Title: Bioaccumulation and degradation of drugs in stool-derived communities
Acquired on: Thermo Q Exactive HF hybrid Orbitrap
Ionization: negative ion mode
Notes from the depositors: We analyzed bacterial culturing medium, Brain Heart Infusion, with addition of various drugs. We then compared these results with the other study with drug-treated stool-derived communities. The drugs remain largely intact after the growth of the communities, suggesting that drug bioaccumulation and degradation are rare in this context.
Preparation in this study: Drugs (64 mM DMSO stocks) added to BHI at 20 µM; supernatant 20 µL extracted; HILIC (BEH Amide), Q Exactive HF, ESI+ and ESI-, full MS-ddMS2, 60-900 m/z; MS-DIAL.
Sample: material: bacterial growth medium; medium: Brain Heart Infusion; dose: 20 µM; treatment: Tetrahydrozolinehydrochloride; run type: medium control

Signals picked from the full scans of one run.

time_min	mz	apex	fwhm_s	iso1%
2.26	462.246	3.4e5	2	-
2.26	407.151	3.3e5	1	-
2.26	212.056	3.1e5	5	-
2.26	483.246	3.1e5	5	-
2.26	257.115	3.0e5	2	-
2.26	167.001	2.9e5	2	-
2.26	442.231	2.9e5	2	-
2.26	132.867	2.9e5	6	-
2.26	228.037	2.8e5	2	-
2.26	449.181	2.7e5	5	-
2.26	491.215	2.7e5	1	-
2.26	328.152	2.6e5	2	-
2.26	247.076	2.5e5	2	-
2.26	221.033	2.4e5	1	-
2.26	495.206	2.4e5	2	-
2.26	160.852	2.3e5	1	-
2.26	134.865	2.2e5	3	-
2.26	245.078	2.1e5	5	-
2.26	247.039	2.1e5	2	-
2.26	425.193	2.1e5	4	-
2.26	229.083	2.0e5	2	-
2.26	451.179	1.7e5	3	-
2.26	161.416	1.6e5	2	-
2.26	368.142	1.5e5	2	-
2.26	199.108	1.5e5	3	-
2.26	443.288	1.4e5	8	-
2.26	88.003	1.4e5	8	-
2.26	172.061	1.4e5	7	-
2.26	105.018	1.3e5	5	-
2.27	117.019	1.4e6	10	-
2.27	118.930	1.1e6	1	-
2.27	466.231	3.2e5	2	-
2.27	260.762	3.1e5	2	-
2.27	183.082	2.8e5	5	-
2.28	314.209	1.2e6	2	-
2.28	457.163	6.0e5	2	-
2.28	95.807	3.0e5	2	-
2.28	415.202	2.5e5	5	-
2.28	95.809	2.4e5	2	-
2.28	238.004	1.1e6	2	10
